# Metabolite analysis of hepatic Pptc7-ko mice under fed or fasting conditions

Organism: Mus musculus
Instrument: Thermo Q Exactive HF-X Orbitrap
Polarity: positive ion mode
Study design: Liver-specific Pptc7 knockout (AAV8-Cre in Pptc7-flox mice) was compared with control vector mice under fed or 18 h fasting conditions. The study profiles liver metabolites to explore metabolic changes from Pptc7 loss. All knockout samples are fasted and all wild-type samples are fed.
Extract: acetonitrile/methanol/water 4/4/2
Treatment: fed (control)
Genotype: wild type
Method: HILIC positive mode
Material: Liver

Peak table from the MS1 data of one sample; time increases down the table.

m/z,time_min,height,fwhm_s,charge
124.0147,23.23,4.0e5,4,-
164.0818,23.23,3.5e5,2,-
124.1600,23.23,3.0e5,19,-
148.0504,23.23,2.5e5,7,-
100.0635,23.24,2.3e6,17,-
153.1272,23.24,6.6e5,42,-
256.2631,23.24,3.7e5,27,-
150.0980,23.25,5.2e5,17,-
124.1118,23.25,4.5e5,7,-
109.0637,23.25,3.9e5,24,-
135.1169,23.25,2.6e5,18,-
124.1767,23.26,3.0e6,4,1
123.9965,23.26,2.1e6,5,-
122.9925,23.26,3.9e5,6,-
123.3851,23.26,2.9e5,16,-
136.0758,23.26,2.4e5,10,-
124.7950,23.27,2.3e5,5,-
156.0767,23.29,3.0e6,7,-
99.0795,23.29,2.8e6,5,-
165.0770,23.29,1.8e6,18,-
162.0899,23.29,8.8e5,28,-
140.0771,23.29,6.0e5,21,-
83.0245,23.29,4.0e5,24,-
176.0930,23.29,2.3e5,13,-
126.0938,23.30,1.0e6,10,-
68.0373,23.30,2.5e5,8,-
69.0535,23.30,2.5e5,25,-
72.0689,23.31,9.9e5,20,-
99.0513,23.32,2.5e5,13,-
171.1379,23.32,2.4e5,8,-
124.1127,23.33,4.2e5,25,-
126.0874,23.34,3.6e5,18,-
93.0452,23.36,1.9e6,19,-
123.7494,23.36,7.1e5,6,-
124.4263,23.36,7.0e5,6,-
150.1024,23.36,4.9e5,20,-
147.0663,23.36,3.9e5,12,-
135.0667,23.36,3.7e5,9,-
82.0423,23.36,2.6e5,7,-
119.0606,23.36,2.5e5,14,-
126.0938,23.37,1.0e6,6,-
136.0759,23.38,2.7e5,4,-
164.1183,23.38,2.4e5,9,-
178.1086,23.39,3.0e6,11,-
79.0297,23.39,2.2e6,36,-
100.0397,23.39,2.1e6,8,-
150.0662,23.39,6.1e5,11,-
95.0244,23.39,5.5e5,21,-
122.9901,23.40,1.4e6,7,-
152.0455,23.40,6.2e5,9,-
104.0372,23.40,5.2e5,7,-
221.1031,23.40,4.4e5,16,-
126.0424,23.40,2.7e5,6,-
283.2630,23.40,2.2e5,37,-
123.9982,23.41,2.8e6,3,-
138.0982,23.41,7.8e5,24,-
82.0045,23.41,4.6e5,7,-
137.0900,23.41,2.6e5,16,-
84.0562,23.42,1.8e6,17,-
126.0938,23.45,8.5e5,5,-
164.1182,23.46,2.7e5,11,-
255.2315,23.46,2.6e5,17,-
123.1679,23.47,2.3e6,2,-
123.9989,23.47,1.2e6,3,-
122.9923,23.47,1.1e6,3,-
82.1013,23.47,8.5e5,4,-
83.0501,23.47,7.9e5,20,-
82.0057,23.47,4.2e5,3,-
100.0397,23.48,1.6e6,22,-
123.0557,23.48,8.5e5,4,-
91.0548,23.48,3.2e5,37,-
123.7503,23.49,3.2e5,4,-
119.0606,23.49,2.5e5,3,-
98.0479,23.53,2.9e6,3,-
68.0502,23.53,2.6e6,6,-
103.0394,23.53,2.4e5,49,-
83.0609,23.54,2.3e6,6,-
122.7459,23.55,5.0e5,5,-
123.4144,23.55,4.7e5,7,-
123.1046,23.55,3.4e5,16,-
126.0938,23.56,7.0e5,5,-
391.2836,23.56,3.8e5,16,-
121.1014,23.57,2.2e5,14,-
123.0558,23.58,7.0e5,7,-
84.0562,23.59,1.2e6,15,-
85.0483,23.59,2.6e5,41,-
70.0658,23.60,8.6e5,24,-
124.1787,23.62,2.7e5,5,-
123.1697,23.62,2.3e5,5,-
99.0558,23.63,3.3e6,20,-
98.0479,23.63,2.9e6,5,-
68.0501,23.64,2.4e6,7,-
123.0557,23.68,6.6e5,7,-
152.0819,23.68,2.9e5,10,-
83.0609,23.69,2.2e6,8,-
96.0687,23.69,7.4e5,6,-
69.0454,23.69,2.8e5,5,-
95.0609,23.70,1.4e6,5,-
97.0765,23.70,8.2e5,5,-
98.0479,23.71,3.0e6,2,-
137.0595,23.71,2.3e5,69,-
125.0842,23.72,3.1e6,5,-
123.1680,23.72,1.4e6,4,-
124.1768,23.72,1.3e6,4,-
123.9962,23.72,9.0e5,2,-
155.1067,23.72,2.9e5,95,-
122.9923,23.73,8.0e5,3,-
123.9990,23.73,7.7e5,3,-
82.0057,23.73,3.1e5,5,-
70.0658,23.75,8.8e5,17,-
98.0479,23.76,2.8e6,3,-
100.0636,23.76,1.5e6,13,-
124.4263,23.76,5.8e5,3,-
123.7491,23.76,5.6e5,3,-
98.0479,23.80,2.4e6,2,-
125.0842,23.81,3.2e6,6,-
123.1171,23.82,3.3e5,35,-
97.0654,23.82,2.6e5,43,-
123.1676,23.84,1.1e6,2,-
122.9904,23.84,9.5e5,9,-
123.0558,23.84,6.4e5,7,-
124.1788,23.85,3.5e5,7,-
123.0554,23.89,6.1e5,2,-
107.0496,23.89,2.8e5,35,-
123.1509,23.89,2.3e5,23,-
80.0376,23.90,7.0e5,13,-
123.0077,23.90,4.3e5,15,-
124.1125,23.91,3.1e5,17,-
125.0841,23.92,3.1e6,3,-
100.0398,23.92,1.5e6,10,-
101.0602,23.92,5.9e5,64,-
123.0558,23.92,5.6e5,7,-
114.0554,23.93,6.9e5,73,-
160.0744,23.95,4.2e5,4,-
122.0714,23.96,8.5e5,5,-
148.0868,23.96,8.1e5,4,-
122.9921,23.96,5.6e5,7,-
123.9987,23.96,4.5e5,5,-
175.0979,23.96,4.4e5,10,-
147.0664,23.96,3.4e5,11,-
121.0764,23.96,2.5e5,10,-
99.0558,23.97,2.5e6,4,-
98.0480,23.98,3.0e6,17,-
124.0616,23.99,2.8e5,6,-
68.0502,24.01,2.7e6,11,-
84.0562,24.01,1.4e6,24,-
123.1171,24.01,3.7e5,22,-
148.0744,24.02,2.7e5,10,-
83.0609,24.04,2.0e6,8,-
97.0766,24.04,7.4e5,3,-
69.0454,24.04,3.9e5,18,-
96.0687,24.05,6.3e5,7,-
82.1012,24.05,4.6e5,7,-
99.0558,24.07,2.7e6,7,-
123.1702,24.07,2.9e5,5,-
122.9902,24.08,1.4e6,6,-
123.9968,24.08,1.3e6,6,-
124.1765,24.09,1.3e6,5,-
124.4261,24.10,5.1e5,8,-
123.4143,24.10,4.9e5,8,-
122.7460,24.10,4.8e5,7,-
125.0841,24.11,3.2e6,4,-
99.0558,24.13,2.7e6,5,-
124.0143,24.14,3.7e5,9,-
123.1505,24.15,2.6e5,11,-
124.1594,24.15,2.5e5,36,-
100.0398,24.16,1.5e6,8,-
123.7500,24.17,4.1e5,3,-
125.0842,24.19,2.5e6,4,-
148.0744,24.20,2.2e5,20,-
68.0502,24.22,2.7e6,41,-
100.0398,24.22,1.6e6,14,-
83.0610,24.23,3.3e6,4,-
98.0480,24.23,3.0e6,10,-
97.0766,24.23,1.1e6,3,-
125.0842,24.25,2.6e6,4,-
123.0558,24.25,4.7e5,7,-
82.1013,24.27,4.5e5,8,-
123.9970,24.31,9.9e5,10,-
125.0842,24.33,3.1e6,7,-
123.0556,24.33,4.6e5,7,-
99.0558,24.36,2.7e6,14,-
83.0609,24.38,1.6e6,5,-
97.0766,24.38,8.5e5,2,-
101.0602,24.38,6.2e5,32,-
175.0979,24.38,3.8e5,11,-
126.0939,24.39,6.4e5,39,-
124.1122,24.40,3.3e5,25,-
123.0555,24.41,5.3e5,10,-
123.1041,24.41,3.2e5,7,-
83.0609,24.45,2.0e6,9,-
96.0687,24.45,7.9e5,12,-
160.0744,24.45,5.0e5,13,-
122.9904,24.49,1.1e6,13,-
82.0047,24.49,4.4e5,12,-
83.0502,24.50,9.9e5,79,-
123.1042,24.52,3.3e5,4,-
125.0841,24.53,2.9e6,7,-
122.9919,24.54,8.6e5,4,-
123.1694,24.54,8.3e5,5,-
